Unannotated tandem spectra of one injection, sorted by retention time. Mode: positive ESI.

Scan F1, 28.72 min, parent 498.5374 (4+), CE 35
(620.8161 1000) (583.1137 456) (465.8221 85) (437.4941 63) (549.9106 46)

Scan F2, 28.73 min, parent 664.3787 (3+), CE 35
(620.7908 1000) (583.1422 318) (873.8637 285) (647.3057 170) (653.4034 146) (930.3535 141)
(646.3298 137) (615.0764 85) (533.3328 77) (509.4430 77) (652.6869 74) (1948.3689 70)
(874.8129 61) (824.4550 55)

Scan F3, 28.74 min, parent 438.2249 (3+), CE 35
(426.5493 1000) (432.2096 926) (526.1555 312) (536.2040 197) (420.7580 154) (648.1552 102)
(583.9782 98) (486.5391 96) (582.7294 92) (429.7691 83) (527.0996 69) (517.1794 66)
(430.3899 47) (574.8210 44)

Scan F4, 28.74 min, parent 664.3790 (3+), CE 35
(620.7579 1000) (582.9654 458) (873.7210 210) (930.6086 204) (1976.5383 192) (653.0977 187)
(1990.6375 176) (646.2648 168) (647.7779 114) (1959.4070 103) (1987.6307 88) (647.0138 77)
(824.3928 65) (533.2270 51)

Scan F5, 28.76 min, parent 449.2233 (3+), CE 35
(591.0829 1000) (582.1163 895) (428.1705 667) (508.5218 217) (474.0186 171) (491.5232 156)
(577.1384 155) (599.5648 149) (422.1460 137) (517.3777 129) (482.5130 113) (365.3173 110)
(286.2606 98) (747.4723 89)

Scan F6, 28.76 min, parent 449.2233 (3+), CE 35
(582.1191 1000) (591.1486 932) (428.3759 666) (517.5480 243) (508.5688 205) (474.1089 164)
(591.9852 134) (300.2052 132) (491.3589 103) (365.2756 102) (492.0926 99) (417.4288 93)
(583.0385 88) (286.4062 78)

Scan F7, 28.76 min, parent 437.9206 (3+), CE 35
(426.4498 1000) (432.1483 979) (536.1337 476) (526.1683 354) (430.0669 203) (420.6823 159)
(647.9501 153) (517.4084 131) (582.8378 112) (486.3090 74) (526.9066 74) (389.4503 73)
(583.8892 71) (417.0932 65)

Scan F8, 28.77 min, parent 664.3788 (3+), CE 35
(620.7161 1000) (582.9763 332) (1971.1488 292) (652.9129 251) (873.9493 211) (646.8053 187)
(1983.0370 169) (1919.5447 117) (647.6984 115) (509.4627 102) (1952.9606 101) (930.1741 79)
(930.8056 76) (533.2474 73)

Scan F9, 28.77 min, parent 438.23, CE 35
(432.1243 1000) (420.7731 140) (429.9735 119) (357.7870 43) (432.8025 43)

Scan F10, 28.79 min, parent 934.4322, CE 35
(752.3884 1000) (770.3873 865) (769.3039 713) (751.3693 701) (788.3937 588) (747.4360 502)
(746.4263 472) (670.3204 430) (787.4134 400) (653.3198 384) (671.2938 362) (652.3134 305)
(753.4098 198) (599.3885 179)

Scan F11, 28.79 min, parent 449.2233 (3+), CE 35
(591.0602 1000) (582.1398 906) (428.1532 832) (508.6007 310) (474.0410 222) (517.5986 216)
(491.5362 153) (286.3963 137) (422.0882 124) (417.5739 121) (300.2192 112) (747.4550 112)
(599.5556 108) (437.4329 102)

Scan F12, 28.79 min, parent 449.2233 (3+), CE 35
(591.1017 1000) (582.1846 818) (428.1339 723) (473.9417 228) (517.5226 161) (491.5666 152)
(508.9956 147) (508.3031 142) (583.0095 126) (417.2519 115) (286.3631 112) (365.3308 110)
(599.7308 106) (300.2367 104)

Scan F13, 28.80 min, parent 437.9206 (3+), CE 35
(426.4546 1000) (432.0834 853) (536.0148 273) (526.2059 261) (429.9600 149) (647.9506 147)
(583.8988 112) (420.5683 109) (486.7152 109) (517.4584 84) (582.7058 70) (526.9616 66)
(648.5870 53) (575.1171 43)

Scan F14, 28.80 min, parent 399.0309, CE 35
(380.4734 1000) (373.3705 507) (228.9276 118) (374.2550 118) (345.4769 113) (348.4084 112)
(352.7866 109) (369.0943 95) (132.8790 71) (386.9524 61)

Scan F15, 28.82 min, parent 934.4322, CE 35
(752.4041 1000) (751.3876 840) (769.3051 743) (770.4726 681) (788.4788 656) (787.4224 571)
(747.3854 563) (670.3239 529) (653.4155 470) (746.3541 404) (652.4553 374) (671.2200 365)
(753.4080 220) (599.3241 199)

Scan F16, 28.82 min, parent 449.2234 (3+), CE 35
(591.1308 1000) (582.1325 671) (428.1725 654) (517.5953 197) (508.5146 186) (473.9807 179)
(491.5005 153) (422.0923 110) (300.3899 110) (286.4042 98) (437.4980 86) (747.5139 81)
(365.2491 79) (599.4156 78)

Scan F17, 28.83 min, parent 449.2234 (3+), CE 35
(591.1355 1000) (582.1314 818) (428.2421 685) (473.9659 225) (508.5907 200) (517.4681 160)
(576.9835 153) (300.3671 145) (582.9841 130) (365.1835 124) (591.9845 105) (491.3173 104)
(491.9860 83) (482.5942 83)

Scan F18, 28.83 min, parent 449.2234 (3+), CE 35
(582.1663 1000) (428.2200 790) (590.9167 670) (591.6323 579) (443.4587 233) (474.0211 225)
(508.6535 207) (517.6219 183) (491.5323 169) (422.2436 154) (300.2617 153) (417.4977 135)
(577.2370 121) (286.3431 113)

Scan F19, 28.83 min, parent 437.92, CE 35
(426.4578 1000) (432.1423 867) (429.8098 120) (430.4785 69) (421.2931 41) (357.6744 40)
(427.2564 39) (383.9373 35) (196.1091 30)

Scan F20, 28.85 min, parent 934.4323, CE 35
(752.3851 1000) (751.4484 626) (770.3741 592) (769.3227 585) (787.5225 554) (747.4566 498)
(788.5342 484) (670.2271 423) (653.3344 399) (746.4089 349) (671.3838 346) (652.3044 302)
(599.6010 179) (600.4447 169)

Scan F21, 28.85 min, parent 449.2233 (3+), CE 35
(591.0853 1000) (582.1937 849) (428.3076 805) (491.5661 230) (508.6169 213) (517.6119 191)
(473.9695 188) (592.0389 155) (443.4465 150) (583.1716 134) (365.2738 125) (286.3561 122)
(577.1618 119) (300.3284 119)

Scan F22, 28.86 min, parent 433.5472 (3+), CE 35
(493.3880 1000) (388.3605 420) (421.9757 343) (296.2251 297) (406.4490 185) (541.7143 115)
(427.6823 113) (394.2120 96) (517.5319 90) (417.9851 82) (473.9799 63) (458.5103 59)
(479.3544 59) (339.8104 54)

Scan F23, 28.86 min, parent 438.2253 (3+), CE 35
(426.6587 1000) (432.2388 465) (420.9526 117) (583.8911 103) (536.2017 66) (648.2245 59)
(429.9650 48) (526.2191 44) (533.5733 38)

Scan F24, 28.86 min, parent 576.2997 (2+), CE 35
(838.4736 1000) (314.1997 656) (566.9401 630) (702.3204 469) (839.6204 352) (947.4432 260)
(886.5913 233) (628.4048 184) (468.3901 152) (887.6693 140) (929.4868 131) (703.4762 121)
(559.0362 88) (948.4256 87)

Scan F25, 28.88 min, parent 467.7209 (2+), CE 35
(787.3557 1000) (617.3268 602) (769.3107 311) (449.7628 212) (318.0829 162) (599.3846 142)
(688.3810 131) (458.6983 110) (751.4336 103) (447.2009 103) (148.0246 76) (746.4500 68)
(548.2297 63) (488.1862 59)

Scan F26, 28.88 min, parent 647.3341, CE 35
(629.3898 1000) (516.3410 438) (448.2978 259) (498.3314 173) (611.3173 145) (411.1484 120)
(429.2243 120) (430.2695 111) (630.4130 81) (612.3550 76) (347.2411 57) (394.3806 50)
(199.9551 41) (499.3320 36)

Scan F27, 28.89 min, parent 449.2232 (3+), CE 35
(591.2299 1000) (582.1593 720) (428.2356 619) (491.5029 203) (474.0623 179) (517.5060 154)
(508.3877 152) (577.1505 117) (300.3233 114) (443.4254 104) (365.2505 104) (583.0903 90)
(437.3732 87) (509.0682 85)

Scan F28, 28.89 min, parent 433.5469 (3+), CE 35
(493.3269 1000) (541.8278 383) (296.2744 272) (422.0292 173) (388.3471 140) (261.2693 104)
(493.9532 99) (406.4273 95) (479.3795 94) (394.2877 83) (421.2169 81) (413.0758 78)
(427.6948 74) (417.3139 61)

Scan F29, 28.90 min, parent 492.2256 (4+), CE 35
(570.5916 1000) (600.5476 494) (606.7347 379) (594.5175 365) (480.0273 282) (478.9969 212)
(558.6443 188) (240.1150 125) (476.6136 124) (483.3141 120) (572.7540 108) (780.4526 101)
(771.8171 96) (1968.8658 88)

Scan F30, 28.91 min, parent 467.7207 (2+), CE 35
(787.4311 1000) (617.3109 600) (769.3564 327) (449.7704 248) (318.1482 239) (599.3076 129)
(688.4286 112) (447.2906 110) (746.3608 105) (458.6800 89) (147.9430 85) (751.4639 74)
(488.2634 74) (247.1315 56)

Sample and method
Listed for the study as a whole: food metagenome, blank sample
MS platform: LTQ-FT (Thermo Fisher Scientific)
This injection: organism: food metagenome; food: Yogurt
Study: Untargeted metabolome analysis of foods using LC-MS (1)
